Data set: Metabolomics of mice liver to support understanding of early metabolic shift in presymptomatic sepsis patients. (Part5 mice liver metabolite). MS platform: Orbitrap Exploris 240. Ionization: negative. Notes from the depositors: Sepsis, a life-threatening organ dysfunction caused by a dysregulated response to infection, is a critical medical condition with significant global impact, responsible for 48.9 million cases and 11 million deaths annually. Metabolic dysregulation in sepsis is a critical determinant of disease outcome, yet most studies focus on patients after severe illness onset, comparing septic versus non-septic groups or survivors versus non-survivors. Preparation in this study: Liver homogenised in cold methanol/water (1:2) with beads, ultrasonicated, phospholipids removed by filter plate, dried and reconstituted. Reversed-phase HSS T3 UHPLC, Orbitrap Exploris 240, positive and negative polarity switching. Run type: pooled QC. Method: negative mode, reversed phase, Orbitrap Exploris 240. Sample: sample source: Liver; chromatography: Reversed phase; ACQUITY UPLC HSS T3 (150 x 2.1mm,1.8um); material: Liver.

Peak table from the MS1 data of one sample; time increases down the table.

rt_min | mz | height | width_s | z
1.02 | 156.930 | 5.6e4 | 3 | -
1.02 | 244.964 | 5.3e4 | 3 | -
1.02 | 112.940 | 4.9e4 | 2 | -
1.02 | 148.900 | 3.8e4 | 3 | -
1.02 | 262.930 | 3.8e4 | 3 | -
1.02 | 198.923 | 3.6e4 | 4 | -
1.03 | 136.872 | 2.5e5 | 4 | -
1.03 | 134.875 | 2.0e5 | 4 | -
1.03 | 180.862 | 1.4e5 | 4 | -
1.03 | 178.865 | 1.0e5 | 4 | -
1.03 | 188.894 | 8.4e4 | 4 | -
1.03 | 182.860 | 7.0e4 | 4 | -
1.03 | 334.824 | 6.4e4 | 4 | -
1.03 | 138.869 | 6.3e4 | 4 | -
1.03 | 336.821 | 6.0e4 | 4 | -
1.03 | 321.899 | 5.1e4 | 4 | -
1.03 | 308.826 | 4.7e4 | 3 | -
1.03 | 140.868 | 4.6e4 | 4 | -
1.03 | 372.896 | 4.1e4 | 4 | -
1.03 | 324.796 | 3.8e4 | 4 | -
1.04 | 168.836 | 2.3e5 | 3 | -
1.04 | 172.830 | 1.9e5 | 4 | -
1.04 | 193.839 | 3.9e4 | 3 | -
1.05 | 116.929 | 1.7e5 | 17 | -
1.08 | 131.083 | 1.4e5 | 3 | -
1.08 | 258.916 | 1.3e5 | 3 | -
1.08 | 232.130 | 8.7e4 | 3 | -
1.09 | 176.936 | 1.9e5 | 5 | -
1.09 | 216.928 | 1.9e5 | 3 | -
1.09 | 248.918 | 1.5e5 | 2 | -
1.09 | 196.894 | 1.1e5 | 4 | -
1.09 | 98.974 | 9.1e4 | 3 | -
1.09 | 146.946 | 7.1e4 | 3 | -
1.10 | 258.038 | 5.9e4 | 3 | -
1.10 | 273.038 | 5.6e4 | 3 | -
1.11 | 289.033 | 2.1e5 | 3 | -
1.11 | 140.012 | 1.8e5 | 3 | -
1.11 | 216.135 | 1.8e5 | 3 | -
1.11 | 136.910 | 1.2e5 | 3 | -
1.12 | 74.025 | 2.4e5 | 3 | -
1.12 | 197.940 | 2.2e5 | 3 | -
1.12 | 225.062 | 1.7e5 | 3 | -
1.12 | 127.870 | 1.6e5 | 3 | -
1.12 | 203.087 | 1.4e5 | 3 | -
1.12 | 201.071 | 1.2e5 | 3 | -
1.12 | 138.860 | 9.9e4 | 7 | -
1.12 | 244.963 | 8.3e4 | 3 | -
1.12 | 203.074 | 6.9e4 | 3 | -
1.12 | 193.931 | 6.4e4 | 3 | -
1.12 | 260.125 | 4.6e4 | 3 | -
1.13 | 215.869 | 1.3e5 | 4 | -
1.13 | 79.957 | 1.2e5 | 3 | -
1.13 | 88.040 | 1.2e5 | 5 | -
1.13 | 221.984 | 1.2e5 | 2 | -
1.13 | 254.034 | 1.1e5 | 3 | -
1.13 | 217.865 | 9.9e4 | 3 | -
1.13 | 99.009 | 7.2e4 | 5 | -
1.13 | 115.004 | 5.7e4 | 3 | -
1.14 | 269.938 | 2.5e5 | 3 | -
1.14 | 131.046 | 2.3e5 | 5 | -
1.14 | 87.009 | 2.0e5 | 4 | -
1.14 | 176.817 | 1.8e5 | 2 | -
1.14 | 209.030 | 1.3e5 | 4 | -
1.14 | 294.051 | 9.1e4 | 2 | -
1.14 | 223.932 | 8.6e4 | 3 | -
1.14 | 173.009 | 4.8e4 | 3 | -
1.14 | 246.146 | 4.1e4 | 3 | -
1.14 | 135.902 | 3.7e4 | 7 | -
1.16 | 142.944 | 2.2e5 | 7 | -
1.16 | 103.004 | 2.2e5 | 7 | -
1.16 | 191.067 | 2.1e5 | 3 | -
1.16 | 129.936 | 1.8e5 | 8 | -
1.16 | 310.941 | 1.2e5 | 3 | -
1.16 | 210.910 | 9.8e4 | 3 | -
1.16 | 85.947 | 7.7e4 | 5 | -
1.16 | 176.942 | 5.9e4 | 3 | -
1.16 | 159.947 | 4.6e4 | 3 | -
1.16 | 142.936 | 4.4e4 | 3 | -
1.17 | 218.078 | 2.0e5 | 3 | -
1.17 | 233.971 | 1.9e5 | 3 | -
1.17 | 168.836 | 1.7e5 | 3 | -
1.17 | 177.913 | 1.7e5 | 3 | -
1.17 | 274.974 | 1.6e5 | 3 | -
1.17 | 221.903 | 1.4e5 | 3 | -
1.17 | 299.919 | 1.3e5 | 4 | -
1.17 | 108.013 | 1.3e5 | 3 | -
1.17 | 126.881 | 1.2e5 | 5 | -
1.17 | 221.926 | 9.8e4 | 3 | -
1.17 | 183.849 | 9.1e4 | 3 | -
1.17 | 158.931 | 8.9e4 | 3 | -
1.17 | 170.871 | 7.7e4 | 5 | -
1.17 | 203.937 | 5.6e4 | 6 | -
1.17 | 100.934 | 5.1e4 | 5 | -
1.17 | 179.910 | 4.6e4 | 4 | -
1.17 | 122.976 | 4.1e4 | 4 | -
1.18 | 161.057 | 2.2e5 | 3 | -
1.18 | 189.858 | 1.5e5 | 3 | -
1.18 | 274.141 | 1.2e5 | 5 | -
1.18 | 141.868 | 6.3e4 | 3 | -
1.18 | 236.078 | 5.7e4 | 3 | -
